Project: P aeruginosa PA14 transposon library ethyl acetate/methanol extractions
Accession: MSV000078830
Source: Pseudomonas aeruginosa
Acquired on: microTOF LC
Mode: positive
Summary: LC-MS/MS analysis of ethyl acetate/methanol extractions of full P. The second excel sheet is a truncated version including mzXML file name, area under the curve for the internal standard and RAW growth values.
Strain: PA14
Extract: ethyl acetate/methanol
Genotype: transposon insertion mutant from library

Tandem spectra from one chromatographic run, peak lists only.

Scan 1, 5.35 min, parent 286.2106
strong (>30%): 175.067 186.062 188.075
medium (5-30%): 146.064 147.070 160.083 162.065 174.053 176.073 184.074 187.061 189.085 198.083 200.071 201.080 202.088 203.092 268.178
weak (<5%): 212.073 270.197 272.223 284.194

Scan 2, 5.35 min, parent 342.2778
strong (>30%): 145.050 159.075 160.075 172.083 173.096 175.066 186.104 188.072 196.086 200.114 210.100 228.118 240.132
medium (5-30%): 146.065 174.062 185.105 202.103 214.129 230.159 324.232 325.239 340.251

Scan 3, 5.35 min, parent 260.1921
strong (>30%): 175.068
medium (5-30%): 120.075 146.060 147.076 149.078 156.132 159.080 172.083 173.079 174.045 176.068 188.069 258.149

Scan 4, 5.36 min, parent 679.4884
strong (>30%): 153.132 163.153 171.144 181.163 199.175
medium (5-30%): 85.034 97.068 107.092 111.051 135.120 154.136 171.074 172.146 182.170 189.152 200.176 201.080 217.186 239.096 257.108 275.119 293.125

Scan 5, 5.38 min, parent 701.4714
strong (>30%): 211.136 315.111 409.295
medium (5-30%): 85.033 159.995 169.050 239.159 316.113 333.121 357.196 359.200 391.117 410.299 411.304 503.259 504.256 531.276 555.357 556.356 583.271
weak (<5%): 71.055 393.115

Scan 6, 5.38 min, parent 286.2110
strong (>30%): 146.061 147.074 159.071 175.065 186.058 188.069
medium (5-30%): 104.054 154.084 167.086 174.053 176.073 179.972 187.064 189.092 200.078 201.077 202.085 219.139 230.119 258.159 271.193 284.168

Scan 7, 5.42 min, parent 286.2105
strong (>30%): 175.069 186.059 188.073
medium (5-30%): 130.067 146.067 147.071 158.086 159.080 171.072 172.082 176.075 181.068 182.108 184.083 187.067 189.081 197.087 198.094 201.088 202.084 244.119 252.141

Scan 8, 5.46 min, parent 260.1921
strong (>30%): 175.067
medium (5-30%): 147.069 159.077 160.083 163.065 176.075 186.077 188.080 189.089

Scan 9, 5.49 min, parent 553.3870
strong (>30%): 211.138 212.147 357.195 385.226 407.282 409.294
medium (5-30%): 98.974 154.143 170.049 184.075 185.027 237.149 239.176 263.047 270.197 294.177 358.234 359.193 383.207 408.283 409.197 511.101

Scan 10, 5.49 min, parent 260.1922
strong (>30%): 159.073 175.064
medium (5-30%): 118.065 128.069 136.007 146.061 147.077 176.052 186.056 188.074 204.102 242.172 244.170 245.137

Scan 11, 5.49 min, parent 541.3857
strong (>30%): 211.136 225.151 357.192 395.279 396.289
medium (5-30%): 112.056 191.023 212.138 257.126 263.089 284.170 285.141 286.172 317.890 343.197 362.301 371.215 411.233 412.224 442.218 525.314 538.405

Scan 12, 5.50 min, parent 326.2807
strong (>30%): 159.072 172.079 184.079 186.089 190.013 217.054 221.106
medium (5-30%): 136.998 167.086 173.088 185.027 185.092 187.097 189.054 198.097 214.120 227.060 261.818 263.120 264.123 299.095

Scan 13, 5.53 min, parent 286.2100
strong (>30%): 175.069 186.059
medium (5-30%): 146.063 158.066 159.077 172.080 174.062 180.084 187.062 188.076 189.086 202.091 213.123 216.102 224.111 268.168 272.202
weak (<5%): 130.067 147.065 158.908 197.096

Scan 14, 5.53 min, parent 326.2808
strong (>30%): 184.082 190.035 324.234
medium (5-30%): 85.033 146.035 158.056 159.072 161.012 172.076 173.049 174.062 175.089 180.045 184.204 185.098 193.054 203.110 207.017 211.103 219.215 239.117 245.117

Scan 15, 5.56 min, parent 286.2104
strong (>30%): 175.067 186.060
medium (5-30%): 118.065 133.057 146.063 147.076 154.068 158.065 160.078 162.065 174.061 176.069 177.034 187.061 188.078 189.080 198.097 199.069 202.088 228.107 230.201 284.247

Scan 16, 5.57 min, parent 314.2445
strong (>30%): 146.067 174.067 175.068 188.074 189.089 237.119 290.101
medium (5-30%): 104.855 132.052 186.068 201.080 210.100 245.176 264.122 272.212 273.191

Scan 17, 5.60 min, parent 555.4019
strong (>30%): 211.133 357.194 409.297 553.342
medium (5-30%): 169.053 237.151 239.163 241.160 251.049 311.095 313.103 314.105 327.115 358.193 367.229 383.210 385.221 407.275 408.294 410.292 437.222 496.407

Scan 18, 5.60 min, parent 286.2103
strong (>30%): 175.065 186.061 188.075
medium (5-30%): 132.081 139.907 146.085 158.060 159.073 162.065 173.087 184.080 187.061 200.071 201.085 214.138 243.144 244.139 284.333

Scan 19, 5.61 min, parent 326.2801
strong (>30%): 159.074 160.075 172.078 176.085 180.053 184.078 185.090 190.032 198.099 246.155 273.148 308.291 320.155
medium (5-30%): 182.056 186.121 208.054 210.100 227.136 263.129 272.201 281.149 284.204

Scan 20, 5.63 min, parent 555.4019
strong (>30%): 211.138 239.167 357.193 385.226 409.297 410.303
medium (5-30%): 169.053 187.057 188.065 201.008 212.138 229.149 240.182 270.191 288.194 313.098 383.210 427.174 430.249 437.232 444.163 553.342

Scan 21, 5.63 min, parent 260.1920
strong (>30%): 175.067
medium (5-30%): 103.061 146.065 147.069 148.075 158.073 176.077 188.098 221.077

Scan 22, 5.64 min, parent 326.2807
strong (>30%): 146.027 159.073 160.079 172.079 184.078 185.089 324.228
medium (5-30%): 130.992 161.061 162.057 167.003 168.084 173.104 186.091 203.019 206.036 209.085 221.068 236.158 246.055 273.138 311.186

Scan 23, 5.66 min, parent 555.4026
strong (>30%): 211.135 357.191 409.297
medium (5-30%): 169.050 187.063 212.140 239.161 313.094 326.263 342.145 351.120 358.197 385.221 386.234 410.298 411.294 437.223 451.230 535.337 537.347 544.320 553.340

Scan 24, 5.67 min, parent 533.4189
strong (>30%): 135.123 153.131 163.153 171.140 181.163 199.175
medium (5-30%): 95.088 97.071 97.109 107.090 109.107 111.086 123.126 125.102 129.095 139.117 154.135 164.157 182.162 200.179 309.177
weak (<5%): 189.142

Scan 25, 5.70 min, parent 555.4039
strong (>30%): 211.135 357.195 409.299
medium (5-30%): 98.980 140.987 169.055 182.064 187.063 239.167 255.125 286.203 313.103 333.952 358.203 359.196 385.229 386.218 410.293 411.290 414.217 538.351 553.365

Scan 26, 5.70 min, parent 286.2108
strong (>30%): 175.069 186.059 188.075
medium (5-30%): 120.054 146.067 147.073 159.068 162.057 170.106 172.082 173.082 174.073 176.085 183.081 184.082 185.104 189.071 200.074 202.078 215.090 230.124 284.325

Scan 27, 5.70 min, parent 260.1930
strong (>30%): 147.071 175.066
medium (5-30%): 116.051 163.056 172.074 176.068 186.063 188.068 189.071 214.128 231.169 244.174

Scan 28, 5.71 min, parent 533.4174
strong (>30%): 153.133 163.151 171.144 181.163 199.175
medium (5-30%): 83.087 85.103 97.068 110.107 111.089 115.080 121.104 135.120 136.128 137.139 154.134 157.121 164.160 172.145 265.180 288.204
weak (<5%): 67.062

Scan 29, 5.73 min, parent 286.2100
strong (>30%): 172.082 175.067 186.062 188.074
medium (5-30%): 132.052 146.064 147.072 168.076 171.072 174.053 176.075 185.087 187.092 189.080 200.078 203.082 204.028 225.152 227.136 258.138 270.186 284.337

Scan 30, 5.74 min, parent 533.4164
strong (>30%): 135.122 153.132 163.153 171.142 181.161 199.172
medium (5-30%): 81.078 83.090 97.068 107.090 109.107 111.115 115.078 121.108 125.099 136.124 154.133 164.155 327.288 407.731
weak (<5%): 71.055 200.186

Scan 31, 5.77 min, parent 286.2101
strong (>30%): 118.072 146.066 147.074 159.069 175.070 186.060 187.064 188.077 201.085 214.092
medium (5-30%): 115.058 160.091 162.065 173.079 189.089 200.078 202.096 203.091 212.119 226.129 230.124 284.199

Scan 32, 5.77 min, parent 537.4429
strong (>30%): 135.121 136.126 153.132 154.135 163.152 164.158 181.161 182.164 199.172 200.180
medium (5-30%): 97.104 101.097 111.117 122.109 125.105 171.143 172.148 183.165 201.179 340.325 369.211 420.128

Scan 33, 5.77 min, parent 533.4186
strong (>30%): 153.133 163.154 171.143 181.164
medium (5-30%): 97.068 111.121 121.108 135.121 154.134 164.155 182.169 199.173
weak (<5%): 69.076 83.091 93.076 95.089 107.090 115.080 136.129 173.154 183.169 189.153

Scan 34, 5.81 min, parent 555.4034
strong (>30%): 169.052 211.137 239.168 357.192 409.295
medium (5-30%): 172.099 187.061 212.137 240.175 245.036 270.196 271.182 286.185 297.212 301.148 305.143 350.256 358.195 385.222 386.224 410.305
weak (<5%): 241.170

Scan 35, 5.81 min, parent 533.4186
strong (>30%): 135.122 153.133 163.152 171.142 181.167 199.175
medium (5-30%): 83.093 95.084 97.075 99.082 107.092 109.106 111.115 115.115 121.111 125.099 143.015 143.114 144.061 154.135 164.151 197.086

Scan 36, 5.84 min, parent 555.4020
strong (>30%): 187.062 211.138 357.198 409.293
medium (5-30%): 109.033 137.139 169.052 172.082 207.181 240.171 271.181 284.181 286.186 313.099 337.092 383.225 410.296 451.317 465.268 469.236 537.344 539.332

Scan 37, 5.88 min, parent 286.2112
strong (>30%): 175.067 186.059
medium (5-30%): 132.051 146.065 158.065 159.072 160.075 174.061 176.075 184.076 187.059 188.071 189.083 196.076 198.085 200.077 202.084 203.082 219.176 220.130 236.148 284.198

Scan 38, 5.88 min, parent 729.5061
strong (>30%): 85.033 315.108 437.328 685.432 686.437
medium (5-30%): 210.201 239.166 253.083 267.124 313.336 316.130 357.197 363.172 391.031 397.231 438.330 468.078 503.254 531.280 583.381 599.201 687.432

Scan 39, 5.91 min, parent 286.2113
strong (>30%): 175.065 186.059
medium (5-30%): 147.073 158.064 159.071 160.078 174.059 176.095 178.079 188.071 189.076 199.060 201.071 214.101 241.151 284.341
weak (<5%): 133.064 146.063 187.096 216.064 231.112 270.197

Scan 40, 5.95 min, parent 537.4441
strong (>30%): 102.099 110.094 173.088 205.168 268.178 274.246 277.188 283.281 299.194 340.322 434.198 449.864

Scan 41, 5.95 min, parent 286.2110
strong (>30%): 146.065 159.072 162.059 172.080 175.067 186.062 188.072 201.080 202.094
medium (5-30%): 118.072 130.067 147.072 176.069 184.074 185.088 187.058 189.089 200.069 226.119 264.154 270.176

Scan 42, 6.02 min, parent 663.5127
strong (>30%): 439.207 495.270 551.332
medium (5-30%): 251.059 307.109 321.284 327.080 363.173 383.147 384.146 440.193 441.211 496.271 497.279 552.348 553.337 578.446 579.366 607.389 608.395 609.418 661.319

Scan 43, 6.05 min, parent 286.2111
strong (>30%): 175.067 186.060 188.076
medium (5-30%): 104.053 128.053 130.066 146.065 147.070 158.065 159.074 162.062 174.058 176.075 187.066 189.079 199.096 200.077 202.089 211.107 223.119 268.167 269.180

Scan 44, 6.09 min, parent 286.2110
strong (>30%): 175.068 186.057
medium (5-30%): 130.067 146.065 147.076 157.057 159.063 176.067 183.081 187.066 188.080 189.089 196.094 198.104 200.072 201.075 213.076 214.091 243.134 256.175 266.167 284.190

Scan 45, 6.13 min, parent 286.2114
strong (>30%): 146.063 147.067 170.056 175.067 186.058 188.079
medium (5-30%): 119.071 130.074 159.072 160.083 172.076 174.061 185.096 186.930 187.065 189.089 199.069 200.113 214.082 229.129 236.148 284.197

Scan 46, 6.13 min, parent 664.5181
strong (>30%): 383.140 439.206 495.265 496.275 551.330 552.340 608.402
medium (5-30%): 216.926 251.049 289.016 307.117 327.083 363.170 369.995 384.144 440.211 470.356 480.223 497.276 553.347 607.395 660.271

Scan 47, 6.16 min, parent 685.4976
strong (>30%): 173.083 318.935 440.195 552.963 672.513

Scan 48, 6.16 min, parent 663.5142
strong (>30%): 439.204 495.271 496.272 551.331 607.390
medium (5-30%): 252.050 327.086 383.149 385.142 440.210 441.268 548.446 552.334 553.328 608.393 610.442 660.290
weak (<5%): 377.252 496.108 497.282 609.380 645.742

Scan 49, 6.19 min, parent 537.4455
strong (>30%): 201.070 281.181 301.225 322.222 339.156 344.139 419.240

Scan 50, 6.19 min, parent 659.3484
strong (>30%): 243.970 251.049 288.215 292.887 327.092 340.789 383.180 392.179 437.191 439.209 443.289 489.444 495.263 551.338 552.319 582.244 607.390

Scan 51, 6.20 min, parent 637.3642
strong (>30%): 337.027 393.090 525.185 581.246
medium (5-30%): 129.073 147.121 175.021 295.116 338.023 355.032 394.095 469.123 526.189 582.244 583.251
weak (<5%): 148.126 190.177 239.050 260.995 368.378 581.007 581.424

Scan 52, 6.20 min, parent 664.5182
strong (>30%): 439.209 495.267 496.280 551.338 607.398
medium (5-30%): 251.039 307.116 327.085 337.034 383.139 384.154 440.210 444.108 552.329 555.289 608.400 629.966 660.304 661.300
weak (<5%): 497.277

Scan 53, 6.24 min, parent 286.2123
strong (>30%): 146.065 166.065 174.061 175.065 186.061
medium (5-30%): 116.051 147.068 159.077 160.051 162.065 172.082 184.080 185.087 187.070 188.074 202.084 223.138 241.150 244.179 249.154 272.201 276.096

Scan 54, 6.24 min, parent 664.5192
strong (>30%): 383.143 439.206 495.266 551.330
medium (5-30%): 147.127 251.055 299.083 307.114 327.088 384.148 400.746 407.207 440.209 441.223 469.044 496.272 552.334 553.342 607.400 608.392 661.451
weak (<5%): 163.154

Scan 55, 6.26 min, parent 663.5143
strong (>30%): 383.142 439.207 495.267 496.273 551.333
medium (5-30%): 130.082 307.107 327.083 440.217 497.263 552.335 607.392 608.405
weak (<5%): 143.039 161.029 363.182 384.156 385.231 441.213 463.266 554.345 609.400

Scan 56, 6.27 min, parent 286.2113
strong (>30%): 172.075 174.064 175.069 186.062 188.078
medium (5-30%): 158.066 159.070 161.061 163.065 185.097 198.127 212.119 213.123 232.179 242.142 268.183 272.219 277.178

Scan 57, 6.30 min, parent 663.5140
strong (>30%): 383.146 439.205 495.270 496.270 551.331 607.394
medium (5-30%): 143.023 261.117 303.221 327.072 329.229 440.211 459.733 497.272 552.335 553.339 608.404 609.397
weak (<5%): 189.177 363.182 406.818 661.493

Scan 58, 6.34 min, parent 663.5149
strong (>30%): 383.144 439.205 495.270 551.333
medium (5-30%): 307.117 327.084 384.155 440.215 496.269 552.329 553.339 607.398 608.402 661.464
weak (<5%): 147.122 251.054 363.180 441.211 493.061 497.285 525.363 598.236

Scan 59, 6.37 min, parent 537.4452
strong (>30%): 137.102 265.263 340.119 369.219 496.298
medium (5-30%): 163.162 171.214 221.229 247.256 409.238 497.771 524.691 527.059

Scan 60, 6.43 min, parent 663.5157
strong (>30%): 439.205 495.270 551.334 607.397
medium (5-30%): 307.119 327.079 329.078 383.139 384.146 440.217 496.274 497.267 552.338 608.401
weak (<5%): 147.130 250.959 251.054 308.112 403.789 493.500 553.348 661.494

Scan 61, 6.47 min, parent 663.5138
strong (>30%): 383.145 439.208 495.268 496.270 551.330 552.333 607.393
medium (5-30%): 251.039 307.113 327.082 440.214 441.224 608.395 609.404
weak (<5%): 147.115 283.269 308.107 323.264 363.155 384.146 444.215 497.277

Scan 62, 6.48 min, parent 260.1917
strong (>30%): 175.066 188.073
medium (5-30%): 130.074 133.049 146.061 147.081 159.072 162.065 172.101 187.088 226.790 250.938

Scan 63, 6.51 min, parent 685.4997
strong (>30%): 217.076 314.206 327.230 357.811 368.353 413.374 428.860 439.218 441.204 498.296 537.380 552.325 553.322 623.503 683.566
